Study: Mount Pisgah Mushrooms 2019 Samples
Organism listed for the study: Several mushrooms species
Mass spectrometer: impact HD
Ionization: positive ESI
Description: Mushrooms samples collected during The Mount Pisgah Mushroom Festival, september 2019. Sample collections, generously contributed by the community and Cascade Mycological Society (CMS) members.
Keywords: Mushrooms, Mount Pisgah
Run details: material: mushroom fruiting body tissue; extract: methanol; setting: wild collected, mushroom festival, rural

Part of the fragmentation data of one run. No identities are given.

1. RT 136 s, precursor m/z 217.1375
84.0514/20.1
86.0672/100.0
101.0126/4.3
110.0458/14.4
118.0412/8.4
120.0566/5.4
128.0281/8.2
129.0769/4.7
130.0425/12.3
132.0193/13.2
133.0547/4.7
146.0408/7.7
146.0953/34.9
158.0453/6.4
159.0594/4.8
168.0556/4.3
170.0445/4.6
170.0739/9.8
174.0336/5.3
178.1138/5.8
197.0523/4.1
198.0730/10.2
199.0699/4.4

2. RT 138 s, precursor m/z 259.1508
70.0335/8.0
84.0514/23.0
86.0671/6.9
103.0265/14.9
110.0437/4.7
116.0445/29.5
120.0554/100.0
129.0783/6.9
130.0612/7.8

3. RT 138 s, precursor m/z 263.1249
70.0336/7.0
103.0269/11.4
116.0446/26.4
120.0553/100.0
121.0590/8.1

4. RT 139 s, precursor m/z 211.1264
84.0510/4.2
94.0369/6.2
100.0480/13.6
112.0494/100.0
113.0534/4.1
166.1018/15.7
193.1148/19.1
211.1267/89.2

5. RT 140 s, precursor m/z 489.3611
86.0673/84.3
87.0706/4.6
110.0447/4.8
127.0252/7.6
129.0778/11.1
132.0776/7.9
146.0948/5.0
171.0920/5.0
187.0878/4.2
197.1105/5.4
199.1626/20.4
201.1048/5.2
210.0220/9.9
215.1212/6.9
227.1594/4.8
243.1184/4.5
245.1711/100.0
246.1748/14.8
247.1510/5.1

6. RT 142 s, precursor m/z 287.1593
70.0335/55.9
72.0495/12.7
84.0148/4.6
84.0512/13.4
85.0355/14.2
86.0312/10.2
86.0673/34.1
95.0323/7.0
108.0542/6.0
110.0450/18.0
110.0699/25.8
112.0604/29.9
115.0605/18.2
116.0447/45.7
120.0558/7.9
128.0574/8.7
128.0823/100.0
129.0789/27.0
130.0410/5.1
130.0725/15.2
153.1176/12.7
158.0707/36.2
170.0783/5.4
174.0679/24.4
175.0989/55.0
181.1133/18.1
182.0983/18.5
183.1290/7.8
184.1134/19.8
195.0941/4.6
214.1158/7.9
224.1220/5.9
227.1225/9.7
228.1060/38.8
258.1086/10.9
287.1589/73.5

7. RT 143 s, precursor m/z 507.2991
70.0338/5.9
86.0307/35.5
113.0451/6.5
114.0289/32.4
116.0449/14.6
131.0572/100.0
132.0421/6.2
132.0598/6.1
149.0696/30.6
199.1259/7.5
226.1024/6.3
227.1226/17.2
228.1204/7.4
244.1150/5.8
245.1344/21.5
246.1330/6.0
263.1461/33.2
264.1500/4.6
357.2046/4.6
360.2045/7.9
375.2159/11.3
393.2271/15.6
471.2770/4.3
489.2873/24.4
490.2915/6.5
507.2990/30.8

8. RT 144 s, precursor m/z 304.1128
72.0492/11.2
84.0511/5.8
86.0667/19.2
110.0446/5.5
118.0606/7.8
120.0557/14.3
129.0778/10.4
130.0410/7.4
132.0562/9.1
144.0577/11.6
146.0370/12.5
157.1111/7.3
158.0619/4.5
159.0699/37.6
160.0724/4.3
161.0253/4.5
170.0392/8.9
175.0986/10.9
177.0829/4.4
188.0518/100.0
189.0558/9.4
189.1042/5.8
201.0748/5.3
205.0794/19.1
227.1029/4.7
236.1092/4.1
241.1012/7.4
244.0809/11.1
247.0084/7.3
250.1066/10.1
287.1265/7.6
287.1597/6.0
288.1472/23.7

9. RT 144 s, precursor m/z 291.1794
70.0336/36.6
72.0497/13.9
86.0668/8.9
112.0609/5.0
115.0608/6.7
116.0448/9.1
140.0586/12.9
158.0709/17.1
169.1131/4.8
175.0986/82.6
176.1016/6.9
183.1295/54.5
184.1325/5.1
185.0836/4.6
211.1274/9.2
212.1227/7.9
230.1334/4.6
254.1467/4.9
255.1309/50.0
256.1337/6.6
258.1090/9.7
272.1581/100.0
273.1615/11.1

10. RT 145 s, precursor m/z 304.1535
72.0496/11.0
86.0669/7.7
110.0453/5.1
120.0555/8.1
129.0775/4.1
130.0411/7.9
132.0567/15.0
144.0577/17.3
146.0373/39.3
159.0701/42.8
170.0398/9.2
188.0516/100.0
189.0547/11.0
205.0789/11.4
247.0096/5.6
288.1468/28.0

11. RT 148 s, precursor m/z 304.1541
72.0498/12.0
86.0672/6.2
110.0444/5.7
118.0402/4.0
130.0406/16.4
132.0569/34.9
142.0419/10.2
144.0579/34.1
146.0372/39.2
159.0701/95.5
160.0731/8.0
170.0394/18.6
188.0515/100.0
189.0546/10.1
205.0813/9.0
247.0079/4.5
287.1254/4.7

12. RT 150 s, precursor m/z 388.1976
69.0387/23.5
70.0336/25.4
84.0147/18.9
84.0514/23.6
86.0672/100.0
102.0278/18.4
110.0452/28.0
116.0448/22.8
120.0547/16.4
129.0781/76.5
130.0615/18.3
131.0576/18.4
132.0776/29.8
143.0042/23.7
143.0950/36.6
145.0389/15.6
156.0550/20.9
159.0682/15.5
171.0921/29.8
173.1079/30.7
175.0962/16.6
189.1051/23.2
197.1103/22.1
201.1039/27.9
215.1209/15.7
230.1254/19.1
241.1009/16.2
245.1696/20.2
258.1288/19.5
323.1878/15.6
326.1598/15.5
358.0470/20.5
370.1569/22.1
370.1836/17.6
381.1642/50.7
386.2029/32.6

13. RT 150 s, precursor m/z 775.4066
382.1481/10.0
485.2525/14.2
486.2509/5.1
495.2357/5.6
496.2247/6.4
513.2471/100.0
514.2499/27.8
515.2328/5.1
531.2583/8.0
773.3982/4.3
775.4054/46.5

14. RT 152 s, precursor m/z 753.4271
86.0305/11.8
113.0449/4.4
114.0293/6.6
131.0573/25.2
149.0695/4.5
199.1259/5.2
217.1377/4.8
226.1027/8.5
227.1228/10.3
243.1292/4.8
244.1149/4.7
245.1349/7.0
247.1139/8.2
263.1467/7.8
265.1260/14.7
357.2052/9.1
375.2161/17.6
377.1953/9.5
393.2284/5.9
395.2058/4.3
471.2775/8.8
473.2574/6.1
489.2872/13.7
491.2679/18.0
492.2719/4.7
507.2987/11.7
509.2789/21.2
510.2836/5.8
621.3469/5.1
637.3776/4.5
639.3569/12.3
733.4352/7.8
735.4156/23.1
736.4212/9.5
751.4459/26.8
753.4265/100.0

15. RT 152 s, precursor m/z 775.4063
382.1483/8.7
485.2507/15.6
486.2500/4.8
495.2366/6.3
496.2245/5.3
513.2471/100.0
514.2508/28.0
515.2513/4.9
531.2581/8.0
775.4066/43.7

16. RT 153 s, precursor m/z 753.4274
86.0310/10.9
113.0446/4.9
114.0292/5.3
131.0573/22.3
149.0700/4.5
202.0896/4.5
219.1176/5.5
226.1031/8.5
227.1223/10.4
228.1203/4.2
244.1154/4.1
245.1346/8.2
247.1146/9.1
263.1464/10.2
265.1262/4.7
357.2049/4.9
359.1875/4.0
375.2159/13.2
377.1955/15.7
393.2273/7.7
471.2759/7.0
473.2574/10.3
489.2890/10.9
491.2679/20.9
492.2719/5.6
507.2997/14.2
509.2799/15.6
621.3479/5.2
637.3774/6.5
639.3569/13.1
640.3619/4.1
733.4380/10.5
735.4171/23.3
736.4220/9.6
751.4479/31.4
753.4283/100.0

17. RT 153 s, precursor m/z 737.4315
86.0309/10.1
114.0285/7.3
131.0570/36.8
149.0694/8.3
217.1379/5.7
226.1026/9.4
227.1226/10.7
228.1203/6.3
243.1284/4.9
244.1142/5.8
245.1342/9.0
249.1304/4.9
263.1465/12.2
357.2038/10.5
359.2181/6.7
361.2001/7.4
375.2157/23.6
376.2171/5.6
393.2278/9.5
457.2603/8.2
471.2763/10.3
473.2911/11.4
475.2725/11.8
489.2878/10.8
491.3045/9.7
493.2833/19.2
507.2991/10.4
605.3493/5.2
621.3840/5.7
623.3610/12.4
637.3766/8.6
717.4415/11.3
719.4216/27.5
720.4230/11.2
735.4517/41.5
737.4323/100.0

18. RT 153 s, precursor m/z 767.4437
86.0303/13.5
86.0679/22.2
114.0288/14.5
129.0778/23.7
131.0571/54.9
197.1092/17.2
201.1052/16.7
213.1062/14.5
215.1218/14.9
226.1020/29.4
227.1222/20.4
228.1189/13.4
229.1011/15.1
244.1163/23.5
263.1444/18.1
357.2026/17.7
375.2172/22.1
389.1986/17.3
442.2622/18.2
485.2554/20.8
486.2536/13.4
503.2670/20.4
505.2833/20.7
507.2992/18.3
513.2484/79.8
514.2479/15.4
521.2772/20.4
523.2908/14.6
637.3766/16.1
651.3563/13.5
653.3688/13.3
747.4234/31.6
749.4312/30.9
753.4307/21.7
765.4247/91.8
767.4387/100.0

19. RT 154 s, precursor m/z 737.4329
86.0306/17.6
114.0290/12.2
131.0571/51.0
149.0700/10.3
184.1148/9.3
226.1026/12.3
227.1229/19.2
228.1201/8.5
245.1355/14.8
247.1504/8.2
263.1469/16.3
341.2091/8.7
357.2038/13.7
359.2202/18.4
361.1999/14.6
375.2151/21.7
393.2283/10.3
455.2820/10.8
457.2619/13.9
471.2772/8.2
473.2926/27.1
475.2720/18.5
489.2890/11.1
491.3040/24.2
492.3075/8.1
493.2848/19.7
507.3001/12.7
621.3809/13.8
623.3613/16.4
637.3754/8.9
717.4416/29.9
718.4444/13.9
719.4222/36.3
720.4255/15.6
735.4517/100.0
737.4330/96.6

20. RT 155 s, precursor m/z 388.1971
69.0382/35.0
70.0339/30.4
84.0522/23.9
86.0673/100.0
97.0364/26.6
110.0452/20.4
116.0450/19.4
129.0777/54.0
130.0630/19.1
131.0579/19.1
132.0771/43.7
143.0947/32.2
145.0380/22.3
155.0594/16.9
171.0916/25.6
173.1084/57.3
189.1045/45.2
201.1054/47.9
215.1215/20.0
217.0621/16.3
219.1171/21.6
241.0982/29.5
263.1246/18.9
276.1425/28.4
313.1508/19.9
326.1555/42.1
336.1405/28.9
353.1678/25.6
354.1520/22.5
363.1533/16.8
370.1576/20.8
370.1840/31.3
379.1911/16.7
381.1637/76.9
382.1587/28.1

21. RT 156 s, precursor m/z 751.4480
86.0309/9.5
113.0446/3.6
114.0291/5.6
131.0574/27.2
149.0695/4.4
199.1261/2.8
200.1104/2.2
217.1381/5.1
226.1026/6.6
227.1227/8.1
228.1206/3.0
243.1286/3.1
244.1147/3.3
245.1348/11.1
263.1465/14.4
357.2042/7.4
358.1932/3.5
359.2083/3.0
375.2159/23.2
376.2187/5.2
393.2275/8.3
471.2772/8.8
472.2788/3.0
489.2882/23.0
490.2908/6.4
507.2995/24.8
508.3025/6.8
604.3551/2.4
619.3663/5.2
637.3770/13.7
638.3800/4.8
731.4208/2.8
733.4371/19.5
734.4396/8.3
749.4327/3.9
751.4477/100.0

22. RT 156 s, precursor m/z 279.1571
69.0380/8.1
86.0672/100.0
87.0706/4.4
103.0267/4.9
120.0553/87.6
121.0587/6.0
166.0648/12.5
215.1199/4.3

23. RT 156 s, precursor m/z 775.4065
382.1480/10.9
485.2515/15.3
486.2509/4.4
495.2360/6.5
496.2228/5.6
513.2470/100.0
514.2504/26.3
515.2511/5.2
531.2592/8.7
773.4285/6.4
775.4059/45.1

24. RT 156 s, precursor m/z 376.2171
69.0382/14.3
70.0338/5.0
73.0338/4.4
86.0306/35.4
86.0671/5.7
97.0368/17.0
113.0446/11.2
114.0288/32.3
115.0497/15.6
116.0452/10.3
130.0622/4.8
131.0573/100.0
132.0604/7.1
149.0693/16.8
182.0981/5.3
197.1099/5.3
199.1257/10.6
200.1104/5.4
215.1220/7.5
217.1381/4.9
226.1026/18.1
227.1228/20.7
228.1191/14.8
243.0726/6.9
243.1299/11.4
244.1145/10.6
245.1345/26.7
246.1335/4.9
261.1419/6.2
263.1465/11.6
357.2047/18.6
358.2001/6.7
376.2175/8.0

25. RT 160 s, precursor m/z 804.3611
514.2065/18.2
515.2086/4.3
540.2042/7.8
542.2017/100.0
543.2044/29.5
544.2051/6.0
560.2128/8.2
786.3497/4.6
802.3618/4.7
804.3610/57.1

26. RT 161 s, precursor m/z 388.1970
69.0381/24.7
70.0342/28.5
72.0496/18.2
86.0672/100.0
97.0369/22.0
110.0444/27.2
114.0286/14.3
116.0451/15.7
120.0557/20.4
129.0778/38.1
130.0630/15.5
131.0584/17.5
144.0423/20.1
159.0689/14.5
162.0552/46.1
171.1290/15.5
173.1083/21.4
185.1092/13.9
199.1628/64.3
229.1387/37.4
230.0671/22.1
230.1402/14.0
241.0971/26.0
275.1458/23.7
326.1564/32.1
336.1428/23.7
353.1676/22.5
354.1572/22.3
361.1815/16.5
363.1538/16.4
370.1567/80.4
371.1647/21.2
372.1699/20.6
381.1636/90.0
382.1549/31.1

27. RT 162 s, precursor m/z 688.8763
70.0332/21.1
86.0672/17.8
110.0456/18.1
129.0791/22.5
143.0950/30.5
169.1134/100.0
171.0929/29.4
187.0884/12.7
197.1103/78.2
199.0894/16.7
201.1048/20.4
213.1062/28.1
226.1393/21.9
227.0876/16.8
229.1026/13.8
243.1187/16.2
268.1515/42.2
310.1290/18.4
328.1418/26.1
367.2265/12.6
386.2321/27.3
459.2382/15.3
481.2348/18.8
492.2045/15.7
505.7582/71.1
506.2591/44.9
506.7636/15.8
542.2031/60.4
543.2031/17.3
603.8198/58.2
604.3207/37.3
604.8246/13.3
673.4150/17.4
683.3737/33.2
686.3812/23.5
687.3481/23.8

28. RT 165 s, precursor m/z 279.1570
86.0670/58.7
103.0268/7.8
120.0553/100.0
121.0584/7.6
166.0656/14.4
248.0879/6.0

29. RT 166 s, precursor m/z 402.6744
69.0381/50.7
70.0336/42.9
86.0308/27.9
86.0672/93.0
97.0363/62.2
110.0445/28.2
115.0502/40.7
116.0455/42.9
129.0777/81.1
131.0578/39.8
143.0949/100.0
157.1123/29.6
159.0706/40.3
164.0128/35.3
171.0927/82.8
173.1077/66.9
183.1298/34.3
186.1088/29.6
187.1257/30.3
201.1051/35.1
210.0232/55.9
241.1189/36.5
246.0968/28.8
252.0319/28.1
253.0479/47.6
254.0531/43.1
255.0635/76.0
256.0571/50.2
258.1448/68.2
271.0595/31.3
281.0479/29.3
283.0619/28.7
344.1656/72.5
350.1076/28.6
352.1226/27.4
362.1771/94.8

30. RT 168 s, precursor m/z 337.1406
110.0086/6.2
121.0753/4.4
135.9904/13.5
142.0993/6.8
153.0187/100.0
154.0045/6.2
154.0194/6.0
319.1288/23.5
337.1411/10.9
